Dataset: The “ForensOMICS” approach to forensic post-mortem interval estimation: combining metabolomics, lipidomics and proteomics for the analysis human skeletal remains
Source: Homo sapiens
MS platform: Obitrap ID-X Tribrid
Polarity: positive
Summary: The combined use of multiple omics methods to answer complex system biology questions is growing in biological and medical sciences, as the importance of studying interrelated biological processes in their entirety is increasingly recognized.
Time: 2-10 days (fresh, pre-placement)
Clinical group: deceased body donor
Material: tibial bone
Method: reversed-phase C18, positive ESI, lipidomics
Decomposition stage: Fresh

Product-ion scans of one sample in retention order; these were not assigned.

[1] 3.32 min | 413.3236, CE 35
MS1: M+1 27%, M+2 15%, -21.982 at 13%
```text
413.324 (1000)
396.311 (7)
369.225 (7)
368.316 (8)
192.099 (7)
130.086 (17)
70.065 (13)
```

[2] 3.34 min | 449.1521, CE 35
```text
449.152 (1000)
337.206 (163)
319.194 (492)
296.954 (106)
225.890 (84)
133.086 (110)
```

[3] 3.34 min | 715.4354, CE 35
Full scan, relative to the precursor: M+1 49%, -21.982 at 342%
```text
715.442 (1000)
647.486 (39)
561.476 (32)
545.345 (44)
527.335 (127)
460.278 (33)
459.199 (64)
335.681 (27)
323.721 (30)
233.077 (156)
227.128 (38)
181.051 (29)
120.127 (28)
89.060 (42)
```

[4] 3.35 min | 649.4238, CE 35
```text
407.465 (937)
354.439 (930)
288.932 (897)
272.266 (1000)
212.074 (973)
210.800 (949)
183.113 (902)
166.126 (939)
139.162 (882)
```

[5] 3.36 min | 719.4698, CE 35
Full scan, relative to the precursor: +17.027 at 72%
```text
711.190 (365)
491.015 (419)
438.364 (415)
383.455 (410)
200.214 (375)
184.074 (1000)
164.064 (363)
155.153 (353)
133.086 (542)
115.027 (344)
89.060 (361)
```

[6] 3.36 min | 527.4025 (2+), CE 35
```text
816.631 (80)
696.437 (79)
679.409 (108)
635.385 (151)
591.358 (145)
547.331 (128)
510.408 (155)
384.235 (357)
353.218 (99)
328.205 (82)
327.201 (84)
309.189 (82)
265.164 (90)
221.138 (342)
199.125 (179)
177.112 (543)
173.466 (216)
173.456 (196)
147.366 (88)
147.356 (167)
133.086 (1000)
117.091 (96)
```

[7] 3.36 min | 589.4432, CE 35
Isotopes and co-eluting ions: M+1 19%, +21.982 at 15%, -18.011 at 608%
```text
589.437 (1000)
412.245 (30)
381.821 (34)
344.751 (30)
335.219 (229)
244.116 (33)
```

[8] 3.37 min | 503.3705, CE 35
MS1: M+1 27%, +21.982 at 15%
```text
503.371 (1000)
485.361 (103)
468.379 (36)
432.490 (15)
402.227 (26)
247.118 (14)
223.202 (13)
220.206 (13)
217.915 (14)
140.119 (15)
```

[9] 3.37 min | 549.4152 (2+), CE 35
```text
918.998 (118)
785.488 (120)
608.386 (124)
564.352 (123)
540.901 (200)
406.751 (153)
406.248 (183)
362.277 (110)
256.313 (127)
243.151 (128)
221.138 (361)
199.125 (224)
177.112 (461)
173.467 (249)
173.458 (603)
147.378 (131)
147.368 (173)
147.359 (359)
147.349 (219)
147.340 (131)
133.086 (1000)
117.091 (164)
```

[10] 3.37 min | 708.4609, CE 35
```text
663.457 (1000)
620.424 (739)
607.394 (522)
574.139 (271)
551.330 (353)
495.269 (869)
484.776 (251)
461.517 (255)
383.142 (278)
380.189 (235)
296.215 (229)
282.307 (236)
277.218 (258)
227.202 (507)
154.153 (209)
134.891 (262)
133.086 (270)
124.085 (273)
89.060 (394)
```

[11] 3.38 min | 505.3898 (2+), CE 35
```text
816.637 (91)
652.411 (106)
635.383 (135)
591.358 (143)
547.332 (196)
503.306 (129)
496.877 (72)
459.278 (83)
362.724 (112)
362.222 (282)
309.190 (75)
265.164 (91)
243.151 (131)
221.138 (330)
199.125 (170)
177.112 (520)
173.464 (149)
173.455 (74)
155.098 (116)
147.363 (72)
133.086 (1000)
117.091 (76)
```

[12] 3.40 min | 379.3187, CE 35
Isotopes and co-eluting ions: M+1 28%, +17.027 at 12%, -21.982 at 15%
```text
379.318 (1000)
360.872 (58)
334.309 (80)
322.282 (53)
319.194 (97)
241.100 (56)
209.836 (56)
70.065 (60)
69.890 (55)
```

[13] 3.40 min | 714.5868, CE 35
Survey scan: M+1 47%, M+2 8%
```text
616.541 (290)
578.108 (290)
533.425 (1000)
509.386 (386)
493.391 (458)
367.725 (290)
339.292 (882)
283.264 (379)
263.800 (269)
244.903 (275)
227.129 (629)
152.105 (347)
127.962 (277)
115.871 (289)
112.931 (314)
109.102 (326)
```

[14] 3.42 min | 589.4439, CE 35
```text
589.436 (1000)
363.991 (93)
335.218 (106)
264.956 (70)
```

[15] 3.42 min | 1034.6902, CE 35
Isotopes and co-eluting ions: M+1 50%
```text
1034.691 (1000)
993.757 (153)
695.699 (161)
611.532 (178)
437.858 (150)
259.168 (324)
193.053 (116)
160.199 (107)
146.096 (101)
112.972 (88)
102.134 (85)
```

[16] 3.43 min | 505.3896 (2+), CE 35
```text
683.077 (76)
652.411 (89)
635.383 (78)
608.386 (92)
591.358 (118)
547.333 (177)
503.305 (124)
362.725 (116)
362.221 (280)
309.191 (84)
265.164 (103)
243.152 (75)
221.138 (266)
177.112 (325)
173.466 (161)
173.456 (252)
155.098 (74)
147.362 (208)
147.352 (118)
147.342 (120)
146.094 (92)
133.086 (1000)
```

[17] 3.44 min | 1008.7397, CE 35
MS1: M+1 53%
```text
787.461 (964)
363.924 (834)
306.890 (1000)
194.842 (866)
189.167 (909)
160.933 (665)
158.068 (752)
151.926 (746)
125.064 (592)
112.985 (590)
112.962 (614)
```

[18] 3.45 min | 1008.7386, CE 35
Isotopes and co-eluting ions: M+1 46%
```text
980.264 (860)
963.981 (1000)
907.021 (897)
678.055 (842)
640.734 (917)
514.722 (823)
410.734 (791)
385.323 (743)
365.965 (728)
307.994 (777)
303.836 (838)
284.005 (733)
268.830 (842)
228.148 (788)
205.870 (804)
183.974 (633)
176.898 (706)
168.075 (723)
125.952 (513)
```

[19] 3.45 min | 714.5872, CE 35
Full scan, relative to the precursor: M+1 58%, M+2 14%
```text
702.265 (217)
633.515 (232)
615.503 (350)
611.125 (206)
533.423 (1000)
533.382 (215)
521.502 (190)
493.392 (723)
373.127 (204)
351.255 (260)
339.292 (909)
293.128 (231)
283.265 (289)
227.129 (353)
205.812 (191)
190.970 (208)
129.029 (188)
109.890 (201)
109.879 (160)
```

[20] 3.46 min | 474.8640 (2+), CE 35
```text
894.334 (187)
725.630 (180)
414.110 (170)
377.101 (206)
376.088 (164)
372.021 (175)
355.226 (239)
263.681 (156)
201.092 (151)
173.467 (291)
173.457 (1000)
158.032 (157)
147.376 (238)
147.366 (401)
147.356 (540)
147.346 (255)
147.336 (208)
134.665 (128)
133.086 (224)
124.508 (132)
123.235 (125)
110.426 (129)
```

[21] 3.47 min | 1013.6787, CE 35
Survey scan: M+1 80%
```text
1013.674 (1000)
823.257 (71)
533.386 (72)
524.281 (61)
487.804 (65)
471.932 (60)
435.903 (61)
317.027 (61)
164.110 (66)
113.933 (44)
```

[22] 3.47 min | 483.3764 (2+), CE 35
```text
591.354 (104)
547.332 (127)
503.307 (223)
466.383 (258)
459.280 (131)
340.209 (334)
330.630 (78)
309.190 (109)
297.156 (74)
284.177 (117)
283.175 (230)
243.150 (98)
221.138 (347)
199.125 (158)
181.650 (76)
178.402 (78)
177.112 (525)
173.466 (281)
173.456 (338)
155.099 (86)
133.086 (1000)
102.067 (81)
```

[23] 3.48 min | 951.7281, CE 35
```text
951.727 (1000)
278.000 (412)
176.965 (346)
133.086 (631)
130.938 (322)
130.932 (309)
109.936 (251)
```

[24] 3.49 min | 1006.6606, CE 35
```text
870.101 (676)
776.904 (583)
653.256 (1000)
635.244 (827)
597.656 (589)
543.260 (774)
415.175 (692)
324.705 (665)
321.893 (659)
219.174 (594)
167.112 (600)
165.876 (529)
163.111 (843)
107.049 (481)
```

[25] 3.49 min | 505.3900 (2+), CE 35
```text
779.065 (124)
711.835 (106)
565.939 (107)
503.304 (149)
497.376 (138)
461.366 (116)
443.352 (149)
363.226 (126)
362.725 (226)
221.138 (313)
199.125 (115)
178.115 (107)
177.112 (449)
173.467 (182)
173.458 (554)
147.386 (122)
147.377 (157)
147.367 (161)
147.357 (361)
147.348 (207)
134.089 (200)
133.086 (1000)
```

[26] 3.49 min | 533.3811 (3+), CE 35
```text
1043.326 (21)
912.637 (18)
533.381 (1000)
516.360 (40)
364.219 (14)
355.074 (14)
349.448 (15)
270.211 (15)
235.142 (14)
226.362 (13)
221.138 (27)
209.879 (18)
195.098 (17)
177.112 (31)
173.460 (156)
158.478 (11)
146.683 (14)
142.082 (11)
138.549 (12)
136.642 (9)
133.085 (51)
```

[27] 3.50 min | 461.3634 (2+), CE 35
```text
861.937 (101)
547.333 (187)
503.306 (244)
459.280 (155)
318.196 (270)
311.099 (81)
283.420 (77)
225.454 (83)
221.138 (208)
201.019 (88)
178.509 (90)
177.916 (76)
177.112 (404)
176.182 (77)
173.460 (987)
154.013 (86)
153.456 (78)
138.771 (89)
134.090 (79)
133.086 (1000)
117.091 (101)
111.117 (93)
```

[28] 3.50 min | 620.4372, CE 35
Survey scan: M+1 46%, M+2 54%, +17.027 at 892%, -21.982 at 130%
```text
620.441 (1000)
603.410 (194)
571.258 (74)
448.547 (65)
378.034 (63)
349.705 (70)
282.092 (63)
277.215 (147)
247.745 (73)
233.189 (107)
227.200 (92)
133.086 (209)
89.059 (189)
```

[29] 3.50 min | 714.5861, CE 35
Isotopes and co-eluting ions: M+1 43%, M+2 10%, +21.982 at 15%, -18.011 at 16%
```text
714.576 (431)
615.499 (629)
565.698 (448)
533.426 (937)
493.392 (1000)
339.291 (610)
283.263 (553)
273.087 (466)
198.882 (401)
119.071 (442)
88.056 (380)
```

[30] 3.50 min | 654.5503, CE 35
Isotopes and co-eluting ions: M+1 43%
```text
582.684 (487)
547.536 (371)
329.304 (990)
271.263 (719)
162.118 (330)
89.059 (1000)
```

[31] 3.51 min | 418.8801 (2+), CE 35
```text
547.564 (117)
428.880 (123)
350.892 (484)
282.905 (378)
229.838 (111)
220.934 (125)
212.605 (115)
201.481 (107)
194.740 (91)
190.646 (108)
187.488 (100)
173.461 (1000)
149.023 (846)
143.980 (105)
140.797 (81)
139.579 (82)
138.363 (87)
127.141 (86)
114.897 (94)
107.170 (84)
105.953 (88)
90.976 (174)
```

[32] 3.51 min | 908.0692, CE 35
```text
878.390 (602)
822.393 (605)
738.130 (549)
386.372 (514)
340.790 (491)
306.666 (499)
212.949 (473)
177.112 (968)
134.089 (509)
133.086 (1000)
```

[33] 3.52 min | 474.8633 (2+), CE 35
```text
589.251 (178)
533.240 (198)
460.849 (179)
291.418 (170)
271.258 (173)
267.823 (191)
244.455 (189)
237.380 (158)
189.031 (155)
173.464 (1000)
173.455 (333)
172.635 (179)
165.821 (154)
151.717 (158)
148.757 (140)
147.856 (144)
147.383 (183)
147.373 (202)
147.364 (485)
147.354 (526)
147.344 (236)
147.334 (209)
```

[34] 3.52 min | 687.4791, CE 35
```text
687.477 (1000)
646.264 (172)
613.845 (155)
496.330 (176)
494.390 (161)
351.843 (160)
293.291 (151)
210.762 (159)
133.085 (195)
89.059 (421)
87.044 (196)
```

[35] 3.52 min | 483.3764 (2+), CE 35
```text
635.385 (95)
591.359 (112)
547.332 (109)
503.305 (133)
467.385 (65)
466.382 (417)
466.348 (84)
459.280 (132)
415.254 (68)
341.340 (70)
340.209 (270)
284.178 (205)
283.175 (296)
265.164 (91)
221.138 (220)
199.125 (95)
177.112 (425)
173.465 (259)
173.455 (124)
134.089 (94)
133.086 (1000)
117.091 (67)
```

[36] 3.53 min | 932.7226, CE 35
```text
932.719 (1000)
627.742 (109)
607.719 (107)
419.009 (117)
303.712 (103)
160.174 (106)
133.086 (161)
```

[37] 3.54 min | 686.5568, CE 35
```text
571.302 (291)
493.388 (520)
447.356 (287)
439.054 (303)
339.290 (512)
323.846 (278)
289.876 (284)
248.824 (271)
177.111 (468)
162.906 (291)
133.086 (672)
103.039 (503)
89.059 (1000)
```

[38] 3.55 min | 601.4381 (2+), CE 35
```text
1069.661 (278)
898.850 (239)
726.265 (266)
460.553 (249)
417.258 (373)
389.645 (227)
387.684 (250)
222.141 (182)
215.565 (196)
177.112 (200)
173.465 (1000)
173.456 (457)
167.183 (162)
147.406 (193)
147.397 (169)
147.378 (351)
147.368 (383)
147.358 (712)
147.347 (299)
147.338 (245)
147.330 (188)
133.086 (767)
```

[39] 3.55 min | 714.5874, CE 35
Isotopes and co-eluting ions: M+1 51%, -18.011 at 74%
```text
557.570 (953)
403.120 (1000)
158.827 (857)
133.086 (944)
81.070 (912)
```

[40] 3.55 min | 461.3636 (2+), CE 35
```text
547.331 (152)
540.692 (137)
503.306 (198)
474.324 (114)
459.280 (251)
430.240 (138)
415.255 (195)
350.971 (128)
318.698 (133)
318.196 (383)
304.710 (117)
281.666 (102)
221.138 (248)
199.125 (215)
177.112 (461)
173.459 (860)
139.970 (116)
139.381 (90)
138.155 (95)
134.089 (102)
133.085 (1000)
102.067 (90)
```

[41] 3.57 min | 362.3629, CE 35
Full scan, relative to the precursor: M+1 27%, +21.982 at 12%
```text
316.870 (231)
294.878 (262)
266.893 (194)
256.754 (193)
248.882 (374)
164.961 (174)
164.920 (1000)
140.029 (202)
```

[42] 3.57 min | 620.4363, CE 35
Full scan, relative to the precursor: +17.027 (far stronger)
```text
620.442 (1000)
603.410 (424)
466.006 (122)
306.070 (139)
277.215 (180)
246.124 (135)
227.200 (136)
213.193 (122)
177.111 (131)
133.086 (326)
131.070 (120)
89.059 (348)
87.890 (116)
```

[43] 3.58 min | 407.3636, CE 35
```text
322.274 (616)
294.278 (616)
291.131 (286)
271.714 (253)
241.956 (302)
210.004 (252)
182.978 (372)
143.118 (479)
135.029 (270)
133.086 (439)
113.150 (287)
89.059 (356)
86.096 (1000)
```

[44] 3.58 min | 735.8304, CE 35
```text
675.484 (828)
642.652 (790)
551.723 (847)
409.772 (887)
318.916 (849)
208.854 (759)
200.044 (1000)
184.073 (948)
176.837 (669)
168.133 (754)
153.188 (734)
148.902 (650)
104.937 (411)
89.059 (701)
```

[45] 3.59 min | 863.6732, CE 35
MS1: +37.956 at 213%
```text
863.674 (1000)
530.570 (547)
481.531 (484)
456.688 (526)
415.939 (472)
288.045 (480)
172.219 (369)
153.873 (386)
134.089 (368)
133.909 (391)
133.086 (894)
124.942 (291)
116.121 (337)
```

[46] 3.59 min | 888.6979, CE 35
```text
888.691 (1000)
678.996 (194)
636.581 (194)
622.582 (164)
609.505 (195)
537.184 (167)
168.795 (174)
140.161 (139)
135.889 (129)
133.086 (223)
132.903 (140)
97.048 (123)
```

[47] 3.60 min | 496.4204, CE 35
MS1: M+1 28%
```text
314.261 (475)
134.992 (424)
133.086 (837)
105.070 (561)
104.097 (423)
89.059 (1000)
```

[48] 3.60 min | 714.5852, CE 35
```text
371.926 (780)
233.957 (781)
179.849 (680)
156.002 (698)
124.166 (668)
101.930 (611)
89.060 (1000)
```

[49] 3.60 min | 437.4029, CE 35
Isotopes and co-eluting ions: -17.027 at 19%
```text
248.155 (443)
100.028 (391)
89.059 (1000)
85.101 (380)
73.028 (394)
69.001 (401)
```

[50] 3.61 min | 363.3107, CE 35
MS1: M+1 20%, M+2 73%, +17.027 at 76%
```text
319.063 (899)
311.361 (906)
89.059 (1000)
73.937 (817)
```

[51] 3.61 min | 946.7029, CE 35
```text
946.698 (1000)
861.556 (351)
323.349 (310)
306.773 (325)
287.323 (292)
223.000 (259)
185.114 (255)
140.909 (216)
133.085 (498)
```

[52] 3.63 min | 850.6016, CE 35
```text
773.257 (1000)
626.706 (887)
608.675 (903)
401.307 (808)
392.966 (824)
358.956 (841)
224.830 (789)
144.148 (614)
127.002 (681)
119.119 (631)
119.113 (474)
117.936 (603)
113.838 (542)
91.918 (378)
89.059 (529)
```

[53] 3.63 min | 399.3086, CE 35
```text
399.308 (1000)
358.778 (65)
206.975 (69)
```

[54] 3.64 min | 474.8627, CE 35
```text
442.674 (75)
427.653 (73)
362.305 (227)
334.310 (196)
219.850 (69)
82.891 (90)
75.030 (75)
70.065 (1000)
69.103 (76)
```

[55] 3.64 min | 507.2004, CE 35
```text
439.214 (1000)
377.244 (562)
376.050 (313)
301.681 (350)
294.196 (291)
171.980 (259)
89.059 (770)
75.013 (314)
```

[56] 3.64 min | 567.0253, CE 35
```text
543.834 (613)
210.224 (552)
183.165 (513)
166.857 (541)
133.086 (740)
128.168 (486)
118.848 (486)
89.060 (1000)
87.044 (717)
```

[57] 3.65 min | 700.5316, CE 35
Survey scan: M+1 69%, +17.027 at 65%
```text
700.542 (235)
663.590 (234)
613.199 (216)
449.398 (249)
397.471 (248)
315.873 (224)
217.196 (209)
198.829 (211)
133.087 (607)
89.060 (1000)
87.044 (196)
81.868 (258)
```

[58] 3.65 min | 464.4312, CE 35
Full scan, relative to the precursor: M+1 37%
```text
419.373 (574)
330.193 (319)
283.840 (381)
277.902 (309)
224.951 (317)
149.023 (994)
145.943 (352)
133.086 (604)
89.059 (968)
86.057 (323)
85.101 (436)
71.085 (1000)
```

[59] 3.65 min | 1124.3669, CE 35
```text
884.064 (848)
835.016 (969)
479.248 (874)
459.984 (801)
410.887 (799)
389.035 (893)
258.814 (762)
195.825 (769)
177.112 (1000)
153.153 (716)
144.818 (500)
137.955 (643)
108.952 (447)
105.890 (473)
```

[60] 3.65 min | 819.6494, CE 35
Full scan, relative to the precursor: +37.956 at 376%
```text
819.653 (755)
802.620 (1000)
298.917 (621)
271.048 (598)
211.755 (602)
177.112 (908)
177.008 (468)
171.944 (537)
140.034 (487)
133.086 (737)
115.928 (375)
115.856 (460)
89.059 (958)
```

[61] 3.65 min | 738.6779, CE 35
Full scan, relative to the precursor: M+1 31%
```text
660.688 (903)
605.161 (910)
546.800 (1000)
540.454 (926)
450.654 (878)
239.206 (955)
197.936 (727)
197.216 (799)
94.923 (380)
94.872 (482)
94.021 (491)
```

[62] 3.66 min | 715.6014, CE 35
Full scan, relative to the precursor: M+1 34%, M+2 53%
```text
715.607 (1000)
517.104 (40)
412.394 (45)
238.852 (37)
225.129 (44)
214.988 (36)
189.841 (35)
133.087 (45)
89.060 (38)
```

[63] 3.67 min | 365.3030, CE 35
```text
365.303 (1000)
322.282 (63)
315.798 (59)
271.812 (64)
259.827 (68)
100.892 (66)
89.060 (74)
78.950 (57)
77.897 (61)
61.049 (49)
```
